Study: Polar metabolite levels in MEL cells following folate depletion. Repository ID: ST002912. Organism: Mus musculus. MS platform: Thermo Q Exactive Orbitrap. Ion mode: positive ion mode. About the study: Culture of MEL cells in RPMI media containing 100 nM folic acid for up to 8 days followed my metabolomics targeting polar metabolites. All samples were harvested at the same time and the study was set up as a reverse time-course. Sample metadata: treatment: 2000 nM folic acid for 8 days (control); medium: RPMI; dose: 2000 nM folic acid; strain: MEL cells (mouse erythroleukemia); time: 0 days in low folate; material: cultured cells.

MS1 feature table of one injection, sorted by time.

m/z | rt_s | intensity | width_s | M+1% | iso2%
257.975 | 545 | 2.5e5 | 5 | - | -
760.582 | 545 | 2.3e5 | 18 | - | -
164.091 | 545 | 2.2e5 | 9 | - | -
420.331 | 545 | 1.9e5 | 20 | - | -
182.165 | 545 | 1.8e5 | 18 | - | -
415.042 | 545 | 1.5e5 | 11 | - | -
494.100 | 545 | 1.4e5 | 9 | - | -
313.143 | 545 | 1.3e5 | 23 | - | -
314.034 | 545 | 1.3e5 | 6 | - | -
328.185 | 545 | 9.6e4 | 7 | - | -
364.702 | 545 | 8.3e4 | 5 | - | -
136.062 | 547 | 4.3e5 | 9 | - | -
83.060 | 547 | 3.4e5 | 11 | - | -
230.095 | 547 | 2.4e5 | 11 | - | -
214.180 | 547 | 1.6e5 | 27 | - | -
339.263 | 547 | 1.6e5 | 15 | - | -
208.045 | 547 | 1.6e5 | 20 | - | -
353.120 | 547 | 1.4e5 | 25 | - | -
258.168 | 547 | 1.0e5 | 5 | - | -
390.114 | 547 | 9.9e4 | 7 | - | -
398.109 | 547 | 9.2e4 | 9 | - | -
348.574 | 547 | 9.1e4 | 7 | - | -
335.094 | 547 | 9.0e4 | 11 | - | -
340.153 | 547 | 9.0e4 | 9 | - | -
277.198 | 547 | 8.0e4 | 16 | - | -
370.196 | 547 | 6.8e4 | 5 | - | -
460.269 | 547 | 6.4e4 | 16 | - | -
488.358 | 547 | 5.9e4 | 14 | - | -
327.129 | 547 | 5.8e4 | 7 | - | -
256.175 | 547 | 5.6e4 | 7 | - | -
203.052 | 549 | 5.6e5 | 14 | - | -
214.032 | 549 | 5.0e5 | 11 | - | -
349.117 | 549 | 5.0e5 | 26 | - | -
130.159 | 549 | 3.4e5 | 39 | - | -
377.203 | 549 | 3.1e5 | 10 | 14 | -
234.076 | 549 | 2.9e5 | 16 | - | -
378.150 | 549 | 2.9e5 | 11 | 16 | -
119.090 | 549 | 2.6e5 | 25 | - | -
252.144 | 549 | 1.6e5 | 14 | - | -
284.079 | 549 | 1.6e5 | 14 | - | -
436.342 | 549 | 1.2e5 | 20 | - | -
358.980 | 549 | 1.2e5 | 7 | - | -
342.072 | 549 | 9.8e4 | 7 | - | -
125.071 | 549 | 9.5e4 | 14 | - | -
324.216 | 549 | 9.4e4 | 14 | - | -
309.129 | 549 | 8.8e4 | 11 | - | -
313.175 | 549 | 8.1e4 | 9 | - | -
297.092 | 549 | 7.6e4 | 9 | - | -
304.114 | 549 | 7.4e4 | 9 | - | -
361.135 | 549 | 7.4e4 | 7 | - | -
330.263 | 549 | 7.0e4 | 9 | - | -
399.187 | 549 | 6.8e4 | 9 | - | -
406.131 | 549 | 6.0e4 | 7 | - | -
438.378 | 549 | 5.9e4 | 18 | - | -
392.034 | 549 | 5.9e4 | 7 | - | -
311.185 | 549 | 5.6e4 | 5 | - | -
370.052 | 550 | 4.6e5 | 11 | - | -
302.070 | 550 | 1.6e5 | 13 | - | -
364.135 | 550 | 1.3e5 | 11 | - | -
239.139 | 551 | 4.7e5 | 27 | - | -
206.048 | 551 | 4.3e5 | 11 | - | -
190.107 | 551 | 4.2e5 | 34 | - | -
97.991 | 551 | 4.2e5 | 25 | - | -
383.399 | 551 | 3.8e5 | 11 | 20 | -
73.789 | 551 | 3.6e5 | 9 | - | -
426.047 | 551 | 2.0e5 | 10 | 10 | -
244.191 | 551 | 1.9e5 | 16 | - | -
339.344 | 551 | 1.5e5 | 16 | - | -
469.070 | 551 | 1.1e5 | 14 | - | -
431.383 | 551 | 1.1e5 | 16 | 40 | -
186.149 | 551 | 1.0e5 | 9 | - | -
307.026 | 551 | 1.0e5 | 9 | - | -
193.053 | 551 | 9.8e4 | 9 | - | -
559.157 | 551 | 7.4e4 | 9 | - | -
352.320 | 551 | 7.4e4 | 11 | - | -
428.275 | 551 | 7.1e4 | 11 | - | -
296.020 | 551 | 7.0e4 | 7 | - | -
385.725 | 551 | 6.5e4 | 7 | - | -
386.026 | 551 | 6.1e4 | 9 | - | -
311.269 | 551 | 6.0e4 | 7 | - | -
284.196 | 553 | 2.3e5 | 19 | 19 | -
465.105 | 553 | 1.2e5 | 9 | - | -
384.548 | 553 | 1.0e5 | 9 | - | -
136.062 | 554 | 6.2e5 | 11 | - | -
158.165 | 554 | 5.7e5 | 25 | - | -
320.090 | 554 | 5.6e5 | 14 | 17 | -
374.130 | 554 | 4.3e5 | 9 | 7 | 92
276.195 | 554 | 4.2e5 | 20 | - | -
170.058 | 554 | 3.8e5 | 11 | - | -
235.634 | 554 | 3.5e5 | 11 | - | -
194.084 | 554 | 3.5e5 | 20 | - | -
190.034 | 554 | 2.5e5 | 20 | - | -
694.126 | 554 | 2.2e5 | 14 | - | -
253.103 | 554 | 2.2e5 | 10 | - | -
200.164 | 554 | 2.0e5 | 25 | - | -
258.219 | 554 | 1.7e5 | 5 | - | -
123.040 | 554 | 1.6e5 | 20 | - | -
124.087 | 554 | 1.5e5 | 18 | - | -
257.997 | 554 | 1.4e5 | 7 | - | -
139.050 | 554 | 1.4e5 | 14 | - | -
304.161 | 554 | 1.4e5 | 11 | - | -
90.091 | 554 | 1.3e5 | 11 | - | -
387.152 | 554 | 1.0e5 | 11 | - | -
290.123 | 554 | 9.9e4 | 18 | - | -
335.063 | 554 | 9.5e4 | 8 | - | -
415.211 | 554 | 9.4e4 | 9 | - | -
314.054 | 554 | 8.8e4 | 14 | - | -
348.092 | 554 | 7.8e4 | 7 | - | -
364.117 | 554 | 7.8e4 | 9 | - | -
288.119 | 554 | 7.8e4 | 7 | - | -
254.994 | 554 | 7.8e4 | 9 | - | -
428.083 | 554 | 7.6e4 | 7 | - | -
297.057 | 554 | 7.0e4 | 14 | - | -
384.149 | 554 | 6.4e4 | 7 | - | -
290.268 | 554 | 5.6e4 | 11 | - | -
279.159 | 555 | 2.3e5 | 24 | - | -
428.036 | 555 | 2.1e5 | 13 | - | -
341.101 | 555 | 1.0e5 | 11 | - | -
73.901 | 556 | 2.8e5 | 14 | - | -
195.123 | 556 | 2.4e5 | 25 | - | -
358.163 | 556 | 2.2e5 | 11 | 26 | -
768.088 | 556 | 2.0e5 | 9 | - | -
273.253 | 556 | 1.9e5 | 13 | - | -
102.128 | 556 | 1.4e5 | 20 | - | -
470.261 | 556 | 1.2e5 | 11 | 15 | -
155.107 | 556 | 1.0e5 | 9 | - | -
297.084 | 556 | 9.7e4 | 7 | - | -
346.124 | 556 | 8.7e4 | 11 | - | -
532.383 | 556 | 8.5e4 | 14 | - | -
344.206 | 556 | 7.0e4 | 15 | - | -
336.325 | 556 | 6.2e4 | 7 | - | -
288.253 | 556 | 6.1e4 | 9 | - | -
365.086 | 556 | 5.8e4 | 7 | - | -
383.217 | 556 | 5.8e4 | 9 | - | -
351.535 | 556 | 5.7e4 | 7 | - | -
371.326 | 557 | 6.0e4 | 16 | - | -
542.068 | 558 | 7.3e5 | 10 | 19 | -
278.032 | 558 | 6.5e5 | 16 | 9 | -
442.127 | 558 | 3.3e5 | 7 | - | -
296.043 | 558 | 3.1e5 | 11 | - | -
172.133 | 558 | 3.0e5 | 23 | - | -
128.107 | 558 | 2.9e5 | 20 | - | -
560.078 | 558 | 2.9e5 | 14 | - | -
151.048 | 558 | 2.7e5 | 11 | - | -
189.123 | 558 | 2.5e5 | 14 | - | -
146.045 | 558 | 2.4e5 | 20 | - | -
702.069 | 558 | 2.0e5 | 9 | - | -
330.139 | 558 | 2.0e5 | 15 | - | -
524.057 | 558 | 1.7e5 | 9 | - | -
272.171 | 558 | 1.4e5 | 6 | - | -
282.040 | 558 | 1.3e5 | 6 | - | -
229.199 | 558 | 1.2e5 | 14 | - | -
389.166 | 558 | 1.1e5 | 7 | - | -
441.131 | 558 | 1.1e5 | 5 | - | -
424.570 | 558 | 9.8e4 | 7 | - | -
295.101 | 558 | 8.3e4 | 13 | - | -
394.352 | 558 | 8.2e4 | 9 | - | -
386.175 | 558 | 7.8e4 | 5 | - | -
279.093 | 558 | 7.0e4 | 7 | - | -
382.115 | 558 | 6.5e4 | 7 | - | -
468.389 | 558 | 6.1e4 | 7 | - | -
280.162 | 558 | 6.0e4 | 7 | - | -
309.047 | 558 | 5.9e4 | 7 | - | -
376.016 | 558 | 5.8e4 | 5 | - | -
409.183 | 558 | 5.8e4 | 16 | - | -
432.237 | 558 | 5.8e4 | 14 | - | -
300.050 | 558 | 5.7e4 | 7 | - | -
283.067 | 559 | 2.5e5 | 18 | 5 | -
265.139 | 559 | 7.6e4 | 11 | - | -
298.039 | 561 | 4.6e5 | 10 | - | -
147.095 | 561 | 4.4e5 | 11 | - | -
256.012 | 561 | 4.2e5 | 10 | 4 | -
184.181 | 561 | 3.1e5 | 30 | - | -
281.061 | 561 | 3.0e5 | 8 | 4 | -
297.039 | 561 | 3.0e5 | 9 | - | -
185.032 | 561 | 3.0e5 | 14 | - | -
130.010 | 561 | 2.8e5 | 16 | - | -
158.154 | 561 | 2.1e5 | 23 | - | -
244.165 | 561 | 2.1e5 | 9 | - | -
293.145 | 561 | 2.1e5 | 9 | - | -
345.077 | 561 | 1.8e5 | 6 | - | -
348.139 | 561 | 1.7e5 | 16 | - | -
263.002 | 561 | 1.4e5 | 7 | - | -
331.092 | 561 | 1.3e5 | 7 | - | -
536.165 | 561 | 1.2e5 | 7 | 15 | -
75.031 | 561 | 1.2e5 | 9 | - | -
413.000 | 561 | 8.3e4 | 7 | - | -
344.065 | 561 | 8.2e4 | 5 | - | -
349.143 | 561 | 8.2e4 | 7 | - | -
421.335 | 561 | 7.4e4 | 11 | - | -
315.127 | 562 | 1.8e5 | 7 | - | -
171.076 | 563 | 4.7e5 | 16 | - | -
73.789 | 563 | 4.2e5 | 11 | - | -
221.003 | 563 | 3.5e5 | 9 | - | -
385.171 | 563 | 2.1e5 | 14 | - | -
537.088 | 563 | 2.0e5 | 7 | - | -
112.039 | 563 | 2.0e5 | 16 | - | -
433.331 | 563 | 1.6e5 | 39 | - | -
239.149 | 563 | 1.5e5 | 16 | - | -
399.347 | 563 | 1.1e5 | 7 | - | -
417.040 | 563 | 1.0e5 | 18 | - | -
281.175 | 563 | 7.3e4 | 5 | - | -
147.086 | 565 | 7.5e5 | 9 | - | -
147.135 | 565 | 5.5e5 | 11 | - | -
131.047 | 565 | 5.2e5 | 14 | - | -
130.056 | 565 | 4.5e5 | 14 | - | -
507.126 | 565 | 4.5e5 | 10 | 27 | -
147.063 | 565 | 3.6e5 | 14 | - | -
130.089 | 565 | 3.4e5 | 14 | - | -
848.131 | 565 | 3.3e5 | 14 | - | -
527.567 | 565 | 2.6e5 | 9 | 38 | -
130.099 | 565 | 2.0e5 | 11 | - | -
312.014 | 565 | 1.8e5 | 14 | - | -
369.085 | 565 | 1.7e5 | 16 | - | -
506.129 | 565 | 1.7e5 | 7 | - | -
270.988 | 565 | 1.5e5 | 14 | - | -
336.036 | 565 | 1.3e5 | 7 | - | -
407.119 | 565 | 9.7e4 | 7 | - | -
497.125 | 565 | 9.4e4 | 9 | - | -
342.072 | 565 | 8.0e4 | 7 | - | -
331.062 | 565 | 7.9e4 | 7 | - | -
395.011 | 565 | 7.8e4 | 7 | - | -
399.034 | 565 | 7.1e4 | 11 | - | -
474.123 | 566 | 5.6e5 | 11 | 17 | -
210.061 | 567 | 6.0e5 | 36 | - | -
147.065 | 567 | 4.3e5 | 7 | - | -
318.025 | 567 | 3.9e5 | 8 | - | -
351.056 | 567 | 2.9e5 | 15 | - | -
191.066 | 567 | 2.9e5 | 23 | - | -
147.090 | 567 | 2.6e5 | 11 | - | -
697.144 | 567 | 2.6e5 | 11 | - | -
423.110 | 567 | 2.5e5 | 8 | - | -
389.177 | 567 | 2.4e5 | 13 | - | -
439.551 | 567 | 2.1e5 | 13 | 60 | -
231.097 | 567 | 1.9e5 | 14 | - | -
416.066 | 567 | 1.7e5 | 8 | - | -
442.088 | 567 | 1.6e5 | 11 | - | -
396.027 | 567 | 1.4e5 | 9 | - | -
292.972 | 567 | 1.3e5 | 18 | - | -
300.201 | 567 | 1.2e5 | 9 | 80 | -
272.113 | 567 | 1.1e5 | 7 | - | -
482.405 | 567 | 9.9e4 | 11 | - | -
495.100 | 567 | 9.4e4 | 9 | - | -
258.072 | 567 | 9.1e4 | 7 | - | -
417.009 | 567 | 9.0e4 | 5 | - | -
451.158 | 567 | 8.6e4 | 9 | - | -
460.059 | 567 | 8.1e4 | 5 | - | -
333.086 | 567 | 7.8e4 | 11 | - | -
282.221 | 567 | 7.1e4 | 9 | - | -
431.561 | 567 | 6.4e4 | 7 | - | -
373.037 | 568 | 4.6e5 | 15 | - | -
344.052 | 568 | 1.1e5 | 10 | - | -
233.076 | 570 | 7.5e5 | 11 | - | -
394.078 | 570 | 5.8e5 | 11 | 23 | -
85.028 | 570 | 5.1e5 | 25 | - | -
483.109 | 570 | 4.4e5 | 11 | 31 | -
323.144 | 570 | 4.4e5 | 10 | 14 | -
126.022 | 570 | 4.2e5 | 14 | - | -
250.047 | 570 | 3.1e5 | 15 | - | -
232.042 | 570 | 2.9e5 | 20 | - | -
552.075 | 570 | 2.0e5 | 14 | - | -
405.993 | 570 | 1.9e5 | 12 | - | -
406.114 | 570 | 1.8e5 | 29 | - | -
377.039 | 570 | 1.8e5 | 6 | - | -
380.088 | 570 | 1.8e5 | 9 | - | -
365.105 | 570 | 1.7e5 | 14 | - | -
389.011 | 570 | 1.7e5 | 11 | - | -
393.082 | 570 | 1.6e5 | 11 | - | -
360.150 | 570 | 1.6e5 | 14 | - | -
395.027 | 570 | 1.2e5 | 11 | - | -
154.044 | 570 | 1.1e5 | 9 | - | -
456.208 | 570 | 1.1e5 | 11 | - | -
373.549 | 570 | 1.1e5 | 14 | - | -
432.045 | 570 | 1.0e5 | 7 | - | -
524.075 | 570 | 9.9e4 | 7 | - | -
316.082 | 570 | 9.9e4 | 7 | - | -
290.123 | 570 | 9.6e4 | 11 | - | -
347.039 | 570 | 9.3e4 | 9 | - | -
313.011 | 570 | 8.7e4 | 7 | - | -
412.089 | 570 | 8.5e4 | 11 | - | -
436.061 | 570 | 8.0e4 | 8 | - | -
259.107 | 570 | 8.0e4 | 7 | - | -
531.561 | 570 | 7.4e4 | 9 | - | -
370.087 | 570 | 7.4e4 | 7 | - | -
276.155 | 570 | 6.9e4 | 7 | - | -
379.067 | 570 | 6.3e4 | 7 | - | -
436.342 | 570 | 6.1e4 | 7 | - | -
380.031 | 570 | 5.9e4 | 7 | - | -
515.095 | 570 | 5.8e4 | 9 | - | -
440.133 | 571 | 9.0e4 | 14 | - | -
190.071 | 572 | 8.0e5 | 11 | - | -
113.023 | 572 | 7.9e5 | 16 | - | -
492.114 | 572 | 7.7e5 | 12 | - | -
111.008 | 572 | 7.1e5 | 16 | - | -
255.058 | 572 | 4.4e5 | 9 | - | -
266.087 | 572 | 3.4e5 | 11 | - | -
545.092 | 572 | 2.7e5 | 8 | 30 | -
365.130 | 572 | 2.3e5 | 9 | 23 | -
272.043 | 572 | 2.1e5 | 18 | - | -
374.041 | 572 | 1.9e5 | 14 | - | -
170.096 | 572 | 1.9e5 | 39 | - | -
230.027 | 572 | 1.8e5 | 9 | - | -
317.078 | 572 | 1.7e5 | 12 | - | -
335.102 | 572 | 1.7e5 | 12 | 8 | -
172.133 | 572 | 1.5e5 | 11 | - | -
405.143 | 572 | 1.4e5 | 11 | - | -
575.033 | 572 | 1.4e5 | 14 | - | -
253.065 | 572 | 1.2e5 | 9 | - | -
447.020 | 572 | 9.2e4 | 11 | - | -
396.114 | 572 | 8.3e4 | 5 | - | -
339.060 | 572 | 7.5e4 | 5 | - | -
297.058 | 572 | 7.5e4 | 5 | - | -
456.062 | 572 | 7.3e4 | 14 | - | -
271.033 | 572 | 6.8e4 | 5 | - | -
354.975 | 572 | 6.5e4 | 5 | - | -
450.993 | 572 | 6.5e4 | 7 | - | -
367.007 | 572 | 6.1e4 | 7 | - | -
345.139 | 572 | 6.1e4 | 5 | - | -
435.019 | 573 | 3.3e5 | 15 | - | -
395.141 | 573 | 1.1e5 | 9 | - | -
450.104 | 573 | 6.1e4 | 9 | - | -
133.066 | 574 | 7.9e5 | 14 | - | -
399.012 | 574 | 6.8e5 | 17 | - | -
362.060 | 574 | 5.8e5 | 21 | 18 | 100
222.097 | 574 | 5.7e5 | 18 | - | -
237.006 | 574 | 4.7e5 | 16 | - | -
377.029 | 574 | 4.4e5 | 19 | - | -
144.065 | 574 | 3.1e5 | 32 | - | -
566.041 | 574 | 3.0e5 | 18 | - | -
115.039 | 574 | 2.8e5 | 11 | - | -
430.064 | 574 | 2.4e5 | 14 | - | -
361.171 | 574 | 2.3e5 | 12 | - | -
468.047 | 574 | 2.1e5 | 12 | 36 | -
304.113 | 574 | 2.1e5 | 9 | - | -
70.029 | 574 | 2.1e5 | 9 | - | -
133.019 | 574 | 2.0e5 | 11 | - | -
206.066 | 574 | 2.0e5 | 11 | - | -
97.028 | 574 | 1.7e5 | 11 | - | -
412.137 | 574 | 1.6e5 | 12 | - | -
495.116 | 574 | 1.5e5 | 11 | - | -
339.344 | 574 | 1.3e5 | 11 | - | -
365.012 | 574 | 1.2e5 | 11 | - | -
387.070 | 574 | 1.1e5 | 9 | - | -
311.124 | 574 | 1.0e5 | 5 | - | -
453.030 | 574 | 1.0e5 | 9 | - | -
364.135 | 574 | 9.4e4 | 5 | - | -
526.432 | 574 | 8.8e4 | 7 | - | -
279.686 | 574 | 8.6e4 | 11 | - | -
396.094 | 574 | 7.8e4 | 11 | - | -
272.112 | 574 | 7.8e4 | 5 | - | -
419.188 | 574 | 7.2e4 | 9 | - | -
393.023 | 574 | 7.1e4 | 20 | - | -
390.014 | 574 | 6.4e4 | 7 | - | -
424.361 | 574 | 6.3e4 | 5 | - | -
406.022 | 574 | 6.2e4 | 5 | - | -
405.117 | 574 | 5.8e4 | 5 | - | -
263.087 | 575 | 3.9e5 | 8 | - | -
551.073 | 576 | 6.6e5 | 18 | - | -
743.084 | 576 | 3.3e5 | 18 | - | -
464.053 | 576 | 2.3e5 | 11 | - | -
569.054 | 576 | 2.2e5 | 20 | - | -
411.033 | 576 | 2.1e5 | 16 | 26 | -
398.016 | 576 | 1.9e5 | 11 | - | -
323.017 | 576 | 1.7e5 | 7 | - | -
368.049 | 576 | 1.7e5 | 7 | - | -
415.026 | 576 | 1.3e5 | 11 | 54 | -
467.548 | 576 | 1.2e5 | 7 | - | -
333.176 | 576 | 1.1e5 | 14 | - | -
353.071 | 576 | 8.9e4 | 7 | - | -
379.532 | 576 | 8.2e4 | 7 | - | -
413.038 | 576 | 7.6e4 | 14 | - | -
376.037 | 578 | 7.8e5 | 15 | 55 | -
375.539 | 578 | 2.0e5 | 12 | - | -
288.092 | 578 | 1.4e5 | 8 | - | -
308.061 | 579 | 7.3e5 | 10 | - | -
307.913 | 579 | 4.1e5 | 7 | - | -
291.064 | 579 | 3.5e5 | 8 | - | -
308.240 | 579 | 3.3e5 | 8 | - | -
250.093 | 579 | 2.7e5 | 11 | - | -
300.091 | 579 | 1.8e5 | 7 | - | -
234.077 | 579 | 1.7e5 | 11 | - | -
146.045 | 579 | 1.5e5 | 9 | - | -
167.154 | 579 | 1.4e5 | 11 | - | -
285.069 | 579 | 1.4e5 | 9 | - | -
87.044 | 579 | 1.4e5 | 9 | - | -
482.107 | 580 | 3.8e5 | 10 | - | -
491.111 | 580 | 6.2e4 | 9 | - | -
162.022 | 581 | 6.1e5 | 11 | - | -
180.087 | 581 | 5.4e5 | 11 | - | -
76.020 | 581 | 5.4e5 | 14 | - | -
77.022 | 581 | 5.0e5 | 11 | - | -
326.108 | 581 | 3.1e5 | 9 | - | -
583.161 | 581 | 2.8e5 | 7 | - | -
391.181 | 581 | 2.4e5 | 9 | - | -
290.079 | 581 | 2.0e5 | 9 | - | -
330.997 | 581 | 1.5e5 | 25 | - | -
266.122 | 581 | 1.1e5 | 7 | - | -
290.087 | 581 | 1.0e5 | 7 | - | -
308.234 | 583 | 5.4e5 | 11 | - | -
522.070 | 583 | 5.1e5 | 9 | 41 | -
